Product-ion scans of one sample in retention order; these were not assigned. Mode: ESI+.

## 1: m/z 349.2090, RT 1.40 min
51.0187 138
53.0329 243
55.0116 479
55.0484 318
56.0434 533
58.0587 158
59.0609 230
70.0591 168
72.0726 491
81.0246 999
82.0279 159
106.9992 141
109.0149 263
137.0078 251

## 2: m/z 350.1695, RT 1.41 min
53.0332 230
55.0118 519
55.0480 370
56.0437 431
57.0276 111
58.0579 165
72.0728 492
79.0090 114
81.0244 999
84.0359 188
98.0507 103
107.0003 174
109.0154 300
137.0091 449

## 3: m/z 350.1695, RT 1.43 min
53.0321 206
55.0112 508
55.0454 172
56.0430 577
58.0571 148
72.0720 998
81.0247 999
98.0846 158
106.9995 123
109.0150 203
137.0082 390
180.1485 115
190.1380 145
194.0701 117

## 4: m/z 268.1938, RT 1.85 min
65.0301 239
77.0297 502
80.0400 288
91.0439 572
92.0491 140
93.0459 187
106.0512 141
107.0480 312
117.0441 263
118.0521 772
128.0442 196
129.0553 141
167.0535 999
168.0608 834

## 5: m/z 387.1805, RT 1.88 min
51.0165 35
65.0317 34
77.0302 708
79.0459 329
80.0493 64
91.0437 69
103.0436 228
104.0459 24
105.0587 999
106.0608 100
158.0763 21

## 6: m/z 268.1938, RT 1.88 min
65.0320 280
66.0392 163
77.0297 219
91.0433 238
93.0452 158
115.0382 116
118.0502 452
128.0465 174
129.0513 130
139.0376 142
166.0464 163
167.0535 999
168.0587 314
184.0724 130

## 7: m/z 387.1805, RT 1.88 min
50.0094 37
51.0160 58
65.0321 28
77.0299 574
78.0345 29
79.0442 812
80.0485 40
91.0434 125
93.0547 33
103.0421 276
104.0466 51
105.0584 999
106.0609 89
121.0553 30

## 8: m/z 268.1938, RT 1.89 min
65.0317 288
66.0397 502
77.0299 708
91.0309 311
93.0460 297
106.0531 368
117.0445 348
118.0541 999
127.0401 305
129.0519 378
139.0409 287
166.0444 376
167.0522 667
168.0645 490

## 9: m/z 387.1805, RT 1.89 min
51.0168 23
65.0297 24
77.0301 455
78.0342 40
79.0459 368
91.0440 62
103.0432 198
105.0589 999
106.0607 84

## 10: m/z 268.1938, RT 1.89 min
65.0297 265
77.0294 652
80.0392 248
91.0439 701
107.0482 209
117.0431 374
118.0506 426
127.0391 244
139.0393 186
140.0341 296
166.0475 289
167.0545 999
168.0615 716
169.0690 240

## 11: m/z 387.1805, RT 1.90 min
51.0172 77
53.0331 35
65.0323 60
77.0303 408
78.0322 42
79.0462 442
80.0481 28
91.0448 87
103.0443 264
104.0462 49
105.0594 999
106.0609 43
110.0569 25
119.0375 29

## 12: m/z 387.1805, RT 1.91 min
51.0156 26
53.0322 21
77.0299 428
78.0328 40
79.0458 436
80.0494 40
91.0434 42
103.0428 243
105.0587 999
106.0606 83

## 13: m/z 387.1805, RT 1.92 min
51.0166 27
65.0300 33
77.0301 569
78.0325 21
79.0457 511
80.0492 23
91.0448 97
93.0586 46
103.0433 196
104.0468 36
105.0587 999
106.0605 73

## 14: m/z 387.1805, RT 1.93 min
53.0333 23
77.0299 483
78.0326 62
79.0452 339
80.0466 21
91.0436 98
93.0599 41
103.0425 182
105.0580 999
106.0605 50

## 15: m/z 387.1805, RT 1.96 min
51.0171 44
65.0294 29
77.0297 548
78.0317 45
79.0453 611
80.0501 31
83.0393 23
91.0438 97
93.0592 33
103.0419 235
105.0582 999
106.0612 126

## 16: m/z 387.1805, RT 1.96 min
51.0168 60
66.0374 47
77.0299 515
79.0456 443
80.0489 32
91.0427 74
103.0433 250
105.0577 999
106.0608 92

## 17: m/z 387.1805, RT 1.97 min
51.0168 50
69.0239 25
77.0296 497
78.0331 47
79.0451 549
80.0485 24
88.0109 52
89.0129 23
91.0431 45
93.0571 48
103.0428 240
104.0440 51
105.0579 999
106.0603 124

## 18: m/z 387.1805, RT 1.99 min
51.0170 59
53.0326 31
65.0313 68
77.0303 377
78.0331 48
79.0455 406
80.0461 27
88.0119 38
91.0435 50
103.0426 154
105.0585 999
106.0612 38

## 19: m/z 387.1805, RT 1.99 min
51.0318 41
53.0462 21
65.0497 57
77.0519 601
78.0554 52
79.0682 506
80.0718 54
88.0381 21
91.0695 82
103.0717 245
104.0739 29
105.0883 999
106.0925 93

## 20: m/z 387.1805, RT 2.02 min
51.0169 25
53.0321 33
65.0295 79
77.0301 401
79.0452 431
91.0428 60
103.0422 153
105.0581 999
106.0610 61

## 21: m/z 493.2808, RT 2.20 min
55.0538 32
57.0565 23
72.0802 678
73.0824 32
93.0694 36
103.0537 106
104.0585 25
120.0804 999
121.0834 118
233.1085 25
233.1323 23

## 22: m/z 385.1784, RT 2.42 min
67.0530 455
77.0357 903
79.0526 438
103.0551 736
105.0677 721
144.0888 399
157.0896 409
161.1149 387
184.1141 512
198.1259 999
199.1378 469
213.0752 388
327.1971 403
341.1992 543

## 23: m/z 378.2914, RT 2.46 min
55.0540 338
80.0480 120
81.0569 108
93.0571 222
107.0594 348
119.0588 185
166.0643 120
167.0721 999
168.0784 465
169.0816 160
183.0916 113
184.0980 861
185.0966 112
195.0902 127

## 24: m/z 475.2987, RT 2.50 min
55.0632 57
57.0792 999
58.0816 102
77.0511 366
91.0698 114
95.0632 120
117.0897 54
152.0841 56
153.0947 136
157.0303 44
204.1111 52
208.1357 61
209.1357 46
251.0899 146

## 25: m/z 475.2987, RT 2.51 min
55.0627 57
57.0798 999
77.0512 305
78.0568 90
91.0693 97
95.0633 70
147.1417 58
152.0847 63
153.0926 132
175.0439 139
182.1280 50
222.1443 51
233.0839 43
251.0888 109

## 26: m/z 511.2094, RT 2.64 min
55.0492 112
57.0639 999
88.0655 190
118.0535 195
145.0697 200
159.0809 88
161.0494 140
174.1079 145
261.0986 68
277.1566 89
359.1447 47
417.1357 96

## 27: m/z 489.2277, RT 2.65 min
77.0296 154
78.0323 21
79.0445 165
83.0395 24
91.0442 53
93.0599 35
103.0415 70
105.0580 999
106.0610 62
119.0348 37

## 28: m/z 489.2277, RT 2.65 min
69.0253 29
77.0290 152
78.0322 22
79.0445 95
80.0459 22
91.0428 106
93.0592 23
103.0414 77
105.0575 999
106.0602 62
119.0337 44

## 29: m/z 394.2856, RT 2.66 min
55.0477 560
80.0410 188
81.0475 187
92.0393 211
93.0472 699
107.0478 999
120.0666 269
129.0561 282
134.0319 447
167.0548 417
168.0590 310
183.0708 903
184.0794 739
185.0847 185

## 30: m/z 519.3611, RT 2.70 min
91.0518 59
117.0585 92
118.0641 286
119.0688 50
130.0662 50
132.0804 630
133.0843 90
134.0948 100
144.0796 170
145.0870 186
158.0949 251
159.1019 143
174.1279 999
175.1301 200

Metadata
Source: Antarctic bacteria
Mass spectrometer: Agilent QTOF
Sample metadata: medium: ISP4
Study: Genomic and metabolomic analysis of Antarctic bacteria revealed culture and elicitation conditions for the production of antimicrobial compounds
